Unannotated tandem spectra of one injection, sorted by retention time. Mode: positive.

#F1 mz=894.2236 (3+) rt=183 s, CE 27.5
M/Z, Height
419.2296, 0.037
327.2029, 0.056
310.2828, 0.216
309.2797, 1.000
283.1758, 0.069
243.1236, 0.031
239.1497, 0.040
221.1391, 0.035

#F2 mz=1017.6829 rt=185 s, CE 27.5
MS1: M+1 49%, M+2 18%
M/Z, Height
522.3559, 0.048
496.3413, 0.164
478.3308, 0.045
184.0739, 1.000
104.1073, 0.248
86.0967, 0.039

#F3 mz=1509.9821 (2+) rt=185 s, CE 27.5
M/Z, Height
1014.6611, 0.089
1013.6591, 0.091
519.3268, 0.334
518.3237, 1.000
510.3575, 0.040
460.2529, 0.164
459.2497, 0.559

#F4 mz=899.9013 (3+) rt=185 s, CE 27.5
M/Z, Height
371.2292, 0.035
327.2030, 0.049
310.2829, 0.234
309.2796, 1.000
283.1761, 0.064
239.1492, 0.041

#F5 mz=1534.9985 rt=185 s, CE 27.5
M/Z, Height
956.6792, 0.068
544.3404, 0.541
519.3251, 0.075
518.3246, 0.835
513.7425, 0.074
485.2656, 0.456
460.2495, 0.070
459.2498, 1.000
305.0385, 0.071
146.9824, 0.209

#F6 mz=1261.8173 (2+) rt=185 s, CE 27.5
M/Z, Height
1014.6577, 0.031
1013.6592, 0.089
519.3273, 0.151
518.3237, 1.000
510.3583, 0.032
460.2533, 0.105
459.2497, 0.756

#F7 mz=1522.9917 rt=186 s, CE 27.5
M/Z, Height
545.3442, 0.101
544.3412, 0.244
519.3275, 0.278
518.3234, 1.000
485.2640, 0.276
460.2520, 0.272
459.2500, 0.983
339.2881, 0.063
146.9823, 0.163
105.1108, 0.090

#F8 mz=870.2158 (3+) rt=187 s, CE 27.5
M/Z, Height
419.2296, 0.034
375.2017, 0.035
371.2268, 0.039
327.2024, 0.056
310.2825, 0.153
309.2797, 1.000
307.2638, 0.086
283.1754, 0.056
243.1242, 0.038
239.1497, 0.066

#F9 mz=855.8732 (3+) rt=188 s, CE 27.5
M/Z, Height
371.2287, 0.043
331.1772, 0.034
327.2025, 0.042
310.2832, 0.245
309.2796, 1.000
283.1761, 0.075
239.1503, 0.053
177.1126, 0.156

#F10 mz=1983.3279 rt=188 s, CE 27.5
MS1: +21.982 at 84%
M/Z, Height
991.6760, 0.081
497.3440, 0.137
496.3414, 1.000
478.3311, 0.146
184.0739, 0.479

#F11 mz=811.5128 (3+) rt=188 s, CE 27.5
M/Z, Height
331.1768, 0.039
327.2026, 0.054
310.2836, 0.155
309.2795, 1.000
283.2642, 0.044
283.1762, 0.064
243.1238, 0.044
239.1496, 0.055
195.1227, 0.044
177.1127, 0.162

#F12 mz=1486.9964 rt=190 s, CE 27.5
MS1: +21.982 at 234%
M/Z, Height
496.3413, 1.000
478.3310, 0.176
184.0739, 0.695
104.1073, 0.611

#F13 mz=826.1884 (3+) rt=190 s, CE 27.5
M/Z, Height
371.2292, 0.048
327.2023, 0.054
310.2830, 0.157
309.2796, 1.000
307.2639, 0.108
287.1509, 0.044
283.1758, 0.065
243.1229, 0.045
239.1489, 0.057
177.1127, 0.166

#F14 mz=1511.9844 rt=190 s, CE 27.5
M/Z, Height
520.3289, 0.181
519.3269, 0.306
518.3239, 0.358
496.3404, 0.090
461.2547, 0.121
460.2542, 0.352
459.2491, 0.496
184.0741, 0.107
105.1107, 0.144
104.1073, 1.000

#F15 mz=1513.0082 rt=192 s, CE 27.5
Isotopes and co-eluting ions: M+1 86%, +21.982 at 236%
M/Z, Height
522.3570, 0.392
519.3255, 0.068
518.3213, 0.100
504.3426, 0.049
496.3416, 0.745
478.3294, 0.123
460.2534, 0.057
459.2510, 0.177
184.0740, 0.917
104.1073, 1.000

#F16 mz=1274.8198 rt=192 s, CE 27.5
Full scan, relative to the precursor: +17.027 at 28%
M/Z, Height
544.3388, 0.120
519.3260, 0.073
518.3230, 0.499
485.2657, 0.164
460.2522, 0.108
459.2498, 0.678
309.2803, 0.044
146.9822, 0.057
105.1107, 0.042
104.1073, 1.000

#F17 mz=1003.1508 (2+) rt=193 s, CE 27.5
M/Z, Height
627.1857, 0.048
543.5659, 0.049
502.2891, 0.050
496.3436, 0.082
455.4908, 0.047
323.9997, 0.040
310.2840, 0.131
309.2796, 1.000
184.0733, 0.102
177.1124, 0.148

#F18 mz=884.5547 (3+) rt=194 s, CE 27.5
M/Z, Height
419.2279, 0.035
415.2567, 0.033
327.2037, 0.058
310.2834, 0.083
309.2795, 1.000
283.1762, 0.042
239.1494, 0.049
199.0961, 0.033
195.1231, 0.036

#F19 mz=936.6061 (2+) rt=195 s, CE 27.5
M/Z, Height
1684.4783, 0.055
999.5392, 0.056
761.3494, 0.057
327.2040, 0.061
309.2798, 1.000
307.2650, 0.067
221.1393, 0.057
177.1126, 0.223
175.0966, 0.080
133.0863, 0.624

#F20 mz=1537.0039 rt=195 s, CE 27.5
M/Z, Height
1247.5768, 0.147
546.3502, 0.150
545.3450, 0.333
544.3391, 0.507
519.3262, 0.543
518.3225, 0.795
486.2690, 0.375
485.2640, 0.430
460.2523, 0.414
459.2495, 1.000

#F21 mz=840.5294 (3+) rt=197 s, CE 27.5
M/Z, Height
419.2290, 0.036
327.2030, 0.060
310.2824, 0.102
309.2796, 1.000
287.1494, 0.035
283.1768, 0.077
243.1235, 0.034
239.1497, 0.050
177.1128, 0.160
175.0969, 0.034

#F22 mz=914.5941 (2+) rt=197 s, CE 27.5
M/Z, Height
371.2302, 0.039
327.2032, 0.042
310.2822, 0.103
309.2794, 1.000
283.1762, 0.050
177.1129, 0.187
155.0701, 0.053
137.0597, 0.041
133.0864, 0.586
131.0703, 0.043

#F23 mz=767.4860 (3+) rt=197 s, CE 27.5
M/Z, Height
327.2023, 0.058
310.2838, 0.205
309.3141, 0.056
309.2795, 1.000
287.1488, 0.054
283.2653, 0.062
283.1772, 0.053
239.1512, 0.054
177.1128, 0.161
175.0968, 0.056

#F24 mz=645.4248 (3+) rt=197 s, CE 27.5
M/Z, Height
1461.7480, 0.072
721.9173, 0.059
503.3133, 0.064
310.2831, 0.172
309.2793, 1.000
284.2674, 0.057
283.2640, 0.480
239.1486, 0.057
177.1130, 0.234
133.0863, 0.655

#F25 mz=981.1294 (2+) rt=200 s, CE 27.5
M/Z, Height
310.2829, 0.179
309.2795, 1.000
177.1125, 0.134

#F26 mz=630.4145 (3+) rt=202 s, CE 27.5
M/Z, Height
836.6927, 0.101
632.6151, 0.092
327.2732, 0.094
310.2826, 0.082
309.2792, 1.000
283.2639, 0.722
239.1513, 0.096
177.1128, 0.222
155.0704, 0.090
133.0863, 0.594

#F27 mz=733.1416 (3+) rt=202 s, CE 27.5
M/Z, Height
327.2019, 0.044
310.2830, 0.188
309.2795, 1.000
283.1754, 0.033
177.1127, 0.140
175.0966, 0.031

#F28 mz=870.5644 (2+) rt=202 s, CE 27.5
M/Z, Height
327.2023, 0.063
310.2837, 0.077
309.2796, 1.000
283.1748, 0.061
239.1492, 0.043
177.1128, 0.185
155.0709, 0.055
137.0603, 0.053
133.0864, 0.652
131.0707, 0.072

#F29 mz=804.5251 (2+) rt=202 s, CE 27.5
M/Z, Height
309.2796, 0.871
283.1759, 0.081
239.1497, 0.065
177.1127, 0.299
175.0966, 0.061
155.0703, 0.078
137.0596, 0.061
133.0863, 1.000
131.0702, 0.088
111.0438, 0.080

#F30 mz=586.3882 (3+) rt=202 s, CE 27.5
M/Z, Height
792.1161, 0.425
518.3223, 1.000
459.2509, 0.773
262.6203, 0.292
212.1977, 0.278
208.2116, 0.272
181.8488, 0.241
172.3307, 0.246

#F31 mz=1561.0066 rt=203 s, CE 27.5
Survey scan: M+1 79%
M/Z, Height
1332.5730, 0.413
747.5153, 0.499
544.3463, 0.619
494.3728, 0.356
485.2649, 1.000
351.9466, 0.360
329.4913, 0.295
282.9738, 0.283
163.5770, 0.258
126.7043, 0.227

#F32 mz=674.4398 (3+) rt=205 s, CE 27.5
M/Z, Height
327.2023, 0.048
310.2828, 0.094
309.2797, 1.000
283.1759, 0.045
184.0736, 0.068
177.1127, 0.128
175.0966, 0.037
155.0701, 0.030

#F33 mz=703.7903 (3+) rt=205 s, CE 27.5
M/Z, Height
327.2040, 0.033
310.2824, 0.176
309.2795, 1.000
283.1770, 0.034
221.1396, 0.033
177.1127, 0.140
175.0973, 0.031

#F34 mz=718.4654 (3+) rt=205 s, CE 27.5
M/Z, Height
371.2288, 0.033
327.2020, 0.038
310.2828, 0.167
309.2796, 1.000
283.1765, 0.032
221.1390, 0.034
177.1126, 0.136
175.0972, 0.035

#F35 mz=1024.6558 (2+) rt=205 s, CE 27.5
M/Z, Height
529.3995, 0.112
496.3406, 0.113
486.2663, 0.034
485.2703, 0.052
310.2826, 0.161
309.2795, 1.000
184.0740, 0.135
177.1125, 0.091
155.0703, 0.035

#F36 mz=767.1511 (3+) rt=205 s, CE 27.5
M/Z, Height
825.6039, 0.119
387.9499, 0.101
363.9254, 0.086
310.2813, 0.119
309.2796, 1.000
238.9153, 0.085
231.5016, 0.075
214.8884, 0.065
206.6934, 0.080
177.1124, 0.173

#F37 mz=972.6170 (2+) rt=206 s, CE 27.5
M/Z, Height
1557.4467, 0.104
1272.2727, 0.102
725.2051, 0.089
507.0820, 0.062
444.9774, 0.079
310.2823, 0.129
309.2797, 1.000
177.1127, 0.091
153.2146, 0.046
145.3951, 0.056

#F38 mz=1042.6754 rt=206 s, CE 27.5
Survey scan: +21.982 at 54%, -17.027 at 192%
M/Z, Height
885.5452, 0.173
519.1951, 0.210
486.2686, 0.183
153.8257, 0.151
134.0356, 0.147
104.1073, 1.000
91.9535, 0.701
90.9849, 0.169

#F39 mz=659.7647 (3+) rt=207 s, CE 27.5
M/Z, Height
310.2834, 0.198
309.2796, 1.000
283.2646, 0.086
283.1781, 0.036
239.1499, 0.036
195.1246, 0.033
177.1125, 0.155
155.0704, 0.038

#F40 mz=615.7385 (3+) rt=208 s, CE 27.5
M/Z, Height
1667.4147, 0.138
940.6009, 0.131
688.9604, 0.115
388.4962, 0.108
333.1166, 0.100
310.2838, 0.178
309.2795, 1.000
283.2639, 0.429
177.1125, 0.179
133.0864, 0.521

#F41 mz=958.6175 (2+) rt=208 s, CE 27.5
M/Z, Height
310.2831, 0.173
309.2796, 1.000
177.1128, 0.098
133.0863, 0.302

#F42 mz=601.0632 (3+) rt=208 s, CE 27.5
M/Z, Height
1793.8556, 0.296
533.3435, 0.236
474.2780, 0.260
309.2797, 0.900
283.2638, 1.000
242.9458, 0.197
201.5015, 0.166
177.1120, 0.246
175.0988, 0.172
133.0857, 0.669

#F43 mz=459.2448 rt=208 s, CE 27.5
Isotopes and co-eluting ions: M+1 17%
M/Z, Height
459.2496, 1.000
313.2760, 0.371
146.9821, 0.583
117.1475, 0.075
91.9541, 0.175
91.9482, 0.098
89.0600, 0.153

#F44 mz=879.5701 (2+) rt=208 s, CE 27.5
M/Z, Height
309.2803, 0.061
284.2676, 0.184
283.2640, 1.000
283.2325, 0.052
177.1127, 0.060
133.0865, 0.249

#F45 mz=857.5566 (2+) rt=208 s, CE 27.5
M/Z, Height
309.2786, 0.032
283.2639, 1.000
283.2319, 0.039
177.1123, 0.067
133.0864, 0.250

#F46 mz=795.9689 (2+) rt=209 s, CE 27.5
M/Z, Height
309.2794, 0.688
283.1759, 0.076
195.1233, 0.060
177.1127, 0.325
175.0965, 0.064
155.0702, 0.096
137.0596, 0.066
133.0863, 1.000
131.0701, 0.085
111.0439, 0.073

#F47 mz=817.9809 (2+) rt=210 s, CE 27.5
M/Z, Height
309.2795, 1.000
287.1504, 0.047
283.1752, 0.049
199.0964, 0.047
177.1127, 0.236
155.0703, 0.085
137.0596, 0.072
133.0863, 0.846
131.0701, 0.073
113.0595, 0.062

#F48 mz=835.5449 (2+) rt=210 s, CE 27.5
M/Z, Height
375.2018, 0.034
309.2795, 0.067
283.2640, 1.000
283.2321, 0.041
177.1128, 0.065
133.0863, 0.220

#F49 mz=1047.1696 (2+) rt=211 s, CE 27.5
M/Z, Height
2045.3481, 0.104
1419.6848, 0.106
1013.8520, 0.099
630.6862, 0.088
352.6394, 0.077
319.4782, 0.075
310.2827, 0.112
309.2797, 1.000
245.4618, 0.073
177.1119, 0.121

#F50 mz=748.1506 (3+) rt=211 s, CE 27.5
M/Z, Height
1694.1864, 0.058
936.6584, 0.048
574.1882, 0.042
310.2835, 0.165
309.2799, 1.000
287.1472, 0.049
284.2675, 0.113
283.2641, 0.466
239.1497, 0.043
177.1128, 0.178

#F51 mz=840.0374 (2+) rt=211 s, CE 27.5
M/Z, Height
327.2018, 0.033
310.2833, 0.043
309.2795, 1.000
283.1755, 0.033
239.1494, 0.035
177.1127, 0.157
155.0704, 0.038
137.0596, 0.037
133.0863, 0.489
131.0702, 0.048

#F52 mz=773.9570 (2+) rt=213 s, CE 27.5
M/Z, Height
309.2796, 1.000
239.1500, 0.078
177.1127, 0.273
175.0968, 0.072
155.0702, 0.077
137.0595, 0.077
133.0863, 0.973
131.0702, 0.102
113.0594, 0.079
111.0442, 0.064

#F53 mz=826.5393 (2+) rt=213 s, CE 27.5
M/Z, Height
327.2014, 0.030
310.2826, 0.047
309.2796, 1.000
287.1492, 0.030
239.1497, 0.031
177.1128, 0.125
155.0710, 0.032
137.0600, 0.032
133.0864, 0.368
131.0706, 0.030

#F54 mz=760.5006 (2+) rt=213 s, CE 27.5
M/Z, Height
309.2795, 0.805
283.1754, 0.070
177.1127, 0.292
175.0977, 0.071
155.0707, 0.094
137.0601, 0.074
133.0863, 1.000
131.0706, 0.092
113.0598, 0.076
111.0444, 0.092

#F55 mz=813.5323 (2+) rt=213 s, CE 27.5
M/Z, Height
1321.0616, 0.030
1175.6073, 0.033
309.2798, 0.031
284.2673, 0.036
283.2639, 1.000
283.2323, 0.043
177.1120, 0.084
133.0863, 0.214

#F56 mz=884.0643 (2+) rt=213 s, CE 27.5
M/Z, Height
310.2827, 0.056
309.2794, 1.000
177.1124, 0.078
133.0864, 0.329
131.0706, 0.033

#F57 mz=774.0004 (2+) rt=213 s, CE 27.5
M/Z, Height
375.2044, 0.057
309.2796, 1.000
283.1759, 0.082
239.1498, 0.080
177.1129, 0.254
175.0964, 0.066
155.0701, 0.060
133.0864, 0.862
131.0701, 0.066
111.0438, 0.061

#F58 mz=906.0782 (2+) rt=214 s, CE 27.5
M/Z, Height
849.2264, 0.033
755.9949, 0.033
747.5344, 0.040
457.9594, 0.036
310.2833, 0.221
309.2796, 1.000
177.1121, 0.101
133.0863, 0.287

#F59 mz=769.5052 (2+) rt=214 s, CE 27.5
M/Z, Height
1291.1016, 0.050
1056.8370, 0.049
804.0377, 0.048
331.1778, 0.050
283.2929, 0.064
283.2640, 1.000
248.3972, 0.049
177.1137, 0.083
133.0863, 0.316
131.0716, 0.042

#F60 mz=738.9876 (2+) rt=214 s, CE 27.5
M/Z, Height
310.2821, 0.120
309.2794, 0.575
283.2647, 0.183
283.1763, 0.065
177.1126, 0.259
155.0708, 0.075
133.0863, 1.000
131.0706, 0.071
113.0601, 0.068
111.0442, 0.109

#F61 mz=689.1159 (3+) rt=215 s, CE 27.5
M/Z, Height
371.2287, 0.042
327.2021, 0.036
310.2828, 0.223
309.2793, 1.000
283.1764, 0.040
221.1386, 0.036
177.1129, 0.149

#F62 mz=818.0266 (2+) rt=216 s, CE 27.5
M/Z, Height
419.2298, 0.031
310.2831, 0.052
309.2795, 1.000
283.1762, 0.034
177.1127, 0.131
155.0701, 0.040
137.0596, 0.032
133.0864, 0.389
131.0703, 0.035

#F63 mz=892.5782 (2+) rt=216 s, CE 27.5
M/Z, Height
310.2829, 0.174
309.2796, 1.000
177.1126, 0.099
133.0864, 0.277

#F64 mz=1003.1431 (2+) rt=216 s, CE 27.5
M/Z, Height
1168.9227, 0.096
317.5538, 0.057
310.2837, 0.134
309.2796, 1.000
262.4562, 0.052
257.1890, 0.058
249.6528, 0.063
219.8100, 0.055
202.3631, 0.051
177.1113, 0.063

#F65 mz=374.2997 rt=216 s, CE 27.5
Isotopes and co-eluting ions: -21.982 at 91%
M/Z, Height
374.3042, 1.000
361.0049, 0.012
200.9523, 0.012
184.8659, 0.011
174.1954, 0.011
101.9483, 0.011
91.9504, 0.016
73.9897, 0.010

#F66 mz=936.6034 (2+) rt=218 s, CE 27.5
M/Z, Height
1153.0941, 0.032
310.2838, 0.033
309.2793, 1.000
177.1122, 0.086
133.0863, 0.309

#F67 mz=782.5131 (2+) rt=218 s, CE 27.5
M/Z, Height
331.1754, 0.035
310.2827, 0.037
309.2797, 1.000
239.1496, 0.032
177.1125, 0.097
133.0864, 0.313
111.0444, 0.033

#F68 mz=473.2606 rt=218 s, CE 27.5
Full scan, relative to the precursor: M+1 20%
M/Z, Height
473.2655, 1.000
327.2903, 0.329
265.0928, 0.044
146.9821, 0.458
91.9538, 0.124
84.8868, 0.034
58.0181, 0.033

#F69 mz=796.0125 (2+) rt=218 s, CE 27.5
M/Z, Height
331.1765, 0.031
310.2828, 0.226
309.2796, 1.000
283.1759, 0.032
239.1497, 0.035
177.1125, 0.135
137.0597, 0.034
133.0863, 0.414
131.0701, 0.031
111.0440, 0.035

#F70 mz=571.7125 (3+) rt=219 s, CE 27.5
M/Z, Height
1673.4492, 0.132
1636.3342, 0.139
1280.5742, 0.135
884.0565, 0.133
832.9067, 0.127
763.4076, 0.116
512.2858, 1.000
511.2909, 0.143
367.6962, 0.109
184.0739, 0.108

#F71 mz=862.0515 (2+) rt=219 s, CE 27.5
M/Z, Height
1370.9347, 0.039
963.7689, 0.035
851.8724, 0.033
671.9227, 0.039
554.7703, 0.032
310.2832, 0.074
309.2794, 1.000
177.1119, 0.084
133.0863, 0.340
131.0705, 0.034

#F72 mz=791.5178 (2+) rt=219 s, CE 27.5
M/Z, Height
1461.2623, 0.081
1329.7529, 0.083
1164.2648, 0.084
552.4134, 0.073
537.7526, 0.073
511.0531, 0.075
369.7935, 0.063
283.2639, 1.000
177.1126, 0.079
133.0863, 0.308

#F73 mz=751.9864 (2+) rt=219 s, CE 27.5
M/Z, Height
375.2020, 0.060
309.2796, 1.000
283.1756, 0.043
177.1127, 0.159
155.0706, 0.046
137.0600, 0.064
133.0864, 0.664
131.0703, 0.047
113.0602, 0.047
111.0446, 0.082

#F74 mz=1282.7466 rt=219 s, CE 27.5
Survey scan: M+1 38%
M/Z, Height
1084.7377, 0.439
586.8811, 0.408
481.7774, 0.420
177.9352, 0.375
175.1831, 0.378
133.0866, 1.000
104.1073, 0.413
91.9533, 0.794
91.9480, 0.537
89.0600, 0.993

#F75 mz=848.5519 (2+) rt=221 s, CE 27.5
M/Z, Height
331.1770, 0.032
310.2839, 0.051
309.2796, 1.000
177.1129, 0.096
133.0864, 0.255

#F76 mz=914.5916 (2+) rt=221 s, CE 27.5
M/Z, Height
311.2957, 0.057
310.2830, 0.187
309.2797, 1.000
177.1130, 0.111
133.0864, 0.304
131.0708, 0.031

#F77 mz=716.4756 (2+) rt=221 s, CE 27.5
M/Z, Height
310.2835, 0.179
309.2797, 1.000
287.1496, 0.046
283.2643, 0.081
283.1773, 0.047
243.1234, 0.055
239.1502, 0.054
177.1129, 0.123
175.0976, 0.044
133.0864, 0.577

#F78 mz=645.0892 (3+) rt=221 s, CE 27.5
M/Z, Height
1901.2208, 0.090
1466.0385, 0.084
465.2368, 1.000
412.5680, 0.062
310.2813, 0.093
309.2799, 0.879
287.3791, 0.069
286.9910, 0.310
177.1124, 0.068
133.0865, 0.313

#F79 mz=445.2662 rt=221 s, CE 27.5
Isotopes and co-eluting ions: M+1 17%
M/Z, Height
445.2699, 1.000
345.2058, 0.128
274.3792, 0.153
162.5740, 0.121
151.6687, 0.115
125.7798, 0.115
115.4854, 0.107
91.9522, 0.460
72.4580, 0.109
57.2505, 0.130

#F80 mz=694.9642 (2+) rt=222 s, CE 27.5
M/Z, Height
310.2826, 0.324
309.2795, 1.000
283.2640, 0.160
177.1129, 0.306
155.0707, 0.122
137.0596, 0.168
133.0862, 0.876
131.0711, 0.120
113.0601, 0.102
111.0444, 0.155

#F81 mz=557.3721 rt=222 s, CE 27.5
M/Z, Height
523.8545, 0.063
184.0742, 0.113
105.1109, 0.210
104.1074, 1.000
91.9512, 0.353
70.9054, 0.048

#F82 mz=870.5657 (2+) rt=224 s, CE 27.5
M/Z, Height
311.2939, 0.054
309.2796, 1.000
283.1765, 0.033
177.1125, 0.085
155.0705, 0.032
133.0863, 0.289

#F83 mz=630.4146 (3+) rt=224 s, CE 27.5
M/Z, Height
1544.6097, 0.317
492.1370, 0.266
309.2795, 1.000
260.1194, 0.228
182.5020, 0.167
135.7957, 0.139
133.0860, 0.432

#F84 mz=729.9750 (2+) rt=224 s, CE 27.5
M/Z, Height
465.2440, 0.041
375.2033, 0.048
311.2901, 0.037
309.2798, 1.000
184.0744, 0.048
177.1128, 0.099
155.0701, 0.044
137.0599, 0.055
133.0863, 0.610
111.0445, 0.082

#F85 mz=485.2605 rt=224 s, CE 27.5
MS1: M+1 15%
M/Z, Height
485.2641, 1.000
359.8169, 0.420
339.2885, 0.455
298.1817, 0.407
277.7067, 0.375
219.9272, 0.447
146.9822, 0.557
137.0884, 0.330
104.1076, 0.446
91.9525, 0.837

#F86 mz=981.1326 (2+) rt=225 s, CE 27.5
M/Z, Height
1448.2109, 0.489
1090.9456, 0.570
503.2578, 0.419
413.4310, 0.377
369.4118, 0.360
309.2795, 1.000
302.3896, 0.366
257.0705, 0.313
166.9915, 0.289

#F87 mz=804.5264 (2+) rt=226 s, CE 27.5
M/Z, Height
310.2841, 0.044
309.2796, 1.000
177.1125, 0.089
133.0864, 0.271

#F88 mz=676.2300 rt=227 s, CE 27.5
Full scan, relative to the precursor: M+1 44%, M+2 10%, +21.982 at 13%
M/Z, Height
616.1787, 1.000
557.1643, 0.120
184.0734, 0.056

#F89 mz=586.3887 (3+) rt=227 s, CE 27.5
M/Z, Height
668.7593, 0.581
646.6239, 0.494
518.3250, 0.842
465.8867, 0.521
459.2500, 1.000
423.6643, 0.443
338.6992, 0.477
326.9001, 0.556
298.2144, 0.418

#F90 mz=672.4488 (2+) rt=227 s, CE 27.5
M/Z, Height
1027.1866, 0.057
744.0690, 0.055
613.3499, 0.531
546.3555, 0.086
489.3561, 1.000
309.2794, 0.346
184.0750, 0.144
177.1134, 0.091
146.9826, 0.111
133.0867, 0.172

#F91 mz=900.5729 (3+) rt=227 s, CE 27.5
M/Z, Height
2511.5959, 0.198
546.3565, 0.350
510.4326, 0.161
383.1348, 0.139
314.7169, 0.157
312.2964, 0.196
311.2953, 1.000
260.1482, 0.121
251.4808, 0.147
221.9503, 0.118

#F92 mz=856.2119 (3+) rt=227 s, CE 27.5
M/Z, Height
1206.0110, 0.171
802.2971, 0.157
638.7980, 0.163
463.2613, 0.176
444.3965, 0.142
312.2985, 0.141
311.2940, 1.000
286.2047, 0.152
202.5494, 0.126
177.1127, 0.194

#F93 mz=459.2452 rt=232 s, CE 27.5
M/Z, Height
459.2501, 1.000
146.9826, 0.671
91.9553, 0.345
91.9500, 0.924
91.1284, 0.266
91.0378, 0.265

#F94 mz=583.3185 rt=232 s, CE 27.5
M/Z, Height
561.8831, 0.216
540.8702, 0.191
341.3050, 0.478
184.0742, 0.209
155.0109, 1.000
104.1074, 0.351
98.9847, 0.163
91.9549, 0.204
91.9497, 0.283
72.9087, 0.152

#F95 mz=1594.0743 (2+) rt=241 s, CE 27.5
M/Z, Height
1070.7253, 0.090
1069.7207, 0.102
547.3578, 0.325
546.3548, 1.000
538.3883, 0.043
488.2841, 0.172
487.2809, 0.634

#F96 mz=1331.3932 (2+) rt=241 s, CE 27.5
M/Z, Height
1070.7252, 0.039
1069.7198, 0.090
547.3580, 0.164
546.3548, 1.000
538.3890, 0.034
488.2844, 0.119
487.2809, 0.786

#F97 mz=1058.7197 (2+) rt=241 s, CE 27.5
M/Z, Height
2113.0342, 0.579
1586.8352, 0.503
1268.8331, 0.449
933.0717, 0.497
885.8669, 0.495
685.3201, 0.350
524.3738, 0.747
445.0792, 0.352
363.8257, 0.329
184.0736, 1.000

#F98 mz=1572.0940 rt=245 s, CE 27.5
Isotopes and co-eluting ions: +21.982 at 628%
M/Z, Height
1079.1993, 0.100
907.7565, 0.095
904.2895, 0.098
567.7427, 0.091
546.3560, 0.369
525.3726, 0.436
524.3729, 1.000
506.3637, 0.208
487.2819, 0.416
184.0741, 0.655

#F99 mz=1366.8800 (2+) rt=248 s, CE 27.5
M/Z, Height
1395.3365, 0.262
603.2195, 0.170
547.3588, 0.510
546.3584, 1.000
512.7056, 0.164
488.2844, 0.318
487.2777, 0.841
445.3021, 0.164
304.3926, 0.154
197.6682, 0.127

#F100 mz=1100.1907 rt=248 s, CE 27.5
M/Z, Height
848.2728, 0.124
805.8640, 0.150
562.2391, 0.142
546.3503, 0.253
488.2843, 0.163
487.2806, 0.522
228.1998, 0.123
184.0744, 0.189
104.1074, 1.000
91.9524, 0.273

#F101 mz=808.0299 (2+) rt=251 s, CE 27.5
M/Z, Height
674.8074, 0.346
546.3530, 0.469
500.9273, 0.374
461.5384, 0.316
390.1696, 0.353
350.2362, 0.328
309.2801, 0.463
254.7861, 0.365
233.1920, 0.271
184.0736, 1.000

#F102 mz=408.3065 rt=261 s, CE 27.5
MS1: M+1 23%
M/Z, Height
268.2117, 0.580
214.1523, 0.538
130.1047, 0.554
91.9531, 1.000
91.9485, 0.897
81.0189, 0.691

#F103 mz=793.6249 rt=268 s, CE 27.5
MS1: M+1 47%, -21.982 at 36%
M/Z, Height
622.8746, 0.344
284.7575, 0.330
250.1785, 0.966
221.1759, 0.559
141.1836, 0.249
133.0865, 0.369
91.9535, 0.575
91.9482, 0.260
89.0602, 0.798
81.0189, 1.000

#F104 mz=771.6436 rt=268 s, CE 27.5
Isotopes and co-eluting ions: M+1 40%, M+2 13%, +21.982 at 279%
M/Z, Height
405.9577, 0.637
349.4315, 0.741
133.0864, 0.709
91.9499, 0.844
89.0595, 1.000

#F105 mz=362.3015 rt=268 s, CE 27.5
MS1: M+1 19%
M/Z, Height
362.3037, 1.000
313.2013, 0.026
158.2063, 0.024
91.9522, 0.031

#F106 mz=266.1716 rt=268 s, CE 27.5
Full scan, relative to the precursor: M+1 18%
M/Z, Height
266.1734, 1.000
220.1686, 0.053
139.0616, 0.021
91.9534, 0.048
91.9484, 0.027
86.0931, 0.019
56.9504, 0.018

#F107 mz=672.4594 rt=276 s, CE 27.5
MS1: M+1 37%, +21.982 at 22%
M/Z, Height
374.6868, 0.168
313.2751, 1.000
219.1756, 0.608
163.9431, 0.170
112.9634, 0.173
91.9534, 0.335
91.9486, 0.241
74.9024, 0.147

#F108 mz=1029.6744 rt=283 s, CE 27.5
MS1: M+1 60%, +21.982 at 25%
M/Z, Height
184.0740, 1.000
86.0967, 0.059

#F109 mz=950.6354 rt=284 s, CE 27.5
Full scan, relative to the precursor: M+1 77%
M/Z, Height
640.6721, 0.056
599.3564, 0.069
543.2949, 0.066
471.2381, 0.062
310.2819, 0.060
309.2787, 0.064
259.1701, 1.000
133.0865, 0.070
91.9531, 0.098
89.0600, 0.193

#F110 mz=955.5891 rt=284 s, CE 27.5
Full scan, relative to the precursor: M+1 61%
M/Z, Height
955.5907, 1.000
730.0453, 0.112
309.2769, 0.144
282.9804, 0.097
239.2273, 0.100
208.9003, 0.092
133.0861, 0.147
91.9498, 0.179
89.0599, 0.325
87.0444, 0.092

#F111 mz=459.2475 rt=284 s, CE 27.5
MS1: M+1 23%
M/Z, Height
459.2477, 1.000
313.2743, 0.455
220.0624, 0.427
187.0793, 0.417
154.1434, 0.384
150.8807, 0.398
146.9825, 0.641
94.8651, 0.417
91.9537, 0.503
91.9489, 0.699

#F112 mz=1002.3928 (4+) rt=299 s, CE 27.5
M/Z, Height
3495.2759, 0.190
2835.5566, 0.189
2606.0930, 0.175
584.8781, 0.121
508.7938, 0.216
461.0861, 0.127
310.2825, 0.207
309.2797, 1.000
307.2649, 0.131
301.7574, 0.115

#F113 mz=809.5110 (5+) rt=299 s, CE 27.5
M/Z, Height
1950.0178, 0.292
1588.9834, 0.302
634.7943, 0.281
452.6252, 0.256
440.3684, 0.302
344.5012, 0.203
309.2788, 1.000
308.0286, 0.175

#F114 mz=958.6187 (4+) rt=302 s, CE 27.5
M/Z, Height
2924.3081, 0.210
1724.9503, 0.192
1600.7207, 0.196
1141.6147, 0.149
1074.5050, 0.152
452.4537, 0.131
387.9944, 0.124
310.2829, 0.193
309.2797, 1.000
290.3164, 0.156

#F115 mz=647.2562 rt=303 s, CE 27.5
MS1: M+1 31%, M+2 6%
M/Z, Height
232.9086, 0.408
230.7343, 0.031
164.9211, 1.000
142.9391, 0.296
91.9540, 0.056

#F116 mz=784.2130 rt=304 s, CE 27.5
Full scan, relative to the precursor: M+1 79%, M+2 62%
M/Z, Height
355.0718, 0.855
309.2802, 0.773
299.0646, 0.675
184.0741, 1.000
164.9216, 0.455
133.0868, 0.746
91.9543, 0.688
91.9484, 0.755
89.0602, 0.862
87.0444, 0.524

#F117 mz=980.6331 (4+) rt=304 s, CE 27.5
M/Z, Height
3382.1982, 0.143
2735.3459, 0.166
2677.4749, 0.148
1515.1630, 0.125
1037.9868, 0.154
898.9896, 0.135
508.7893, 0.132
310.2825, 0.240
309.2791, 1.000
307.2655, 0.152

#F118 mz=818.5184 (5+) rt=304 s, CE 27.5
M/Z, Height
2264.7817, 0.191
952.3513, 0.183
619.2874, 0.147
328.4001, 0.155
310.2820, 0.235
309.2799, 1.000

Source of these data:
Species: Mus musculus
MS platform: Thermo Q Exactive Orbitrap
Sample: medium: control diet; material: blood plasma; treatment: dimethyl fumarate; diet: ctrl; sample source: Plasma; chromatography: Reversed phase; Thermo Acclaim C30 (150 x 2.1mm,3um)
Data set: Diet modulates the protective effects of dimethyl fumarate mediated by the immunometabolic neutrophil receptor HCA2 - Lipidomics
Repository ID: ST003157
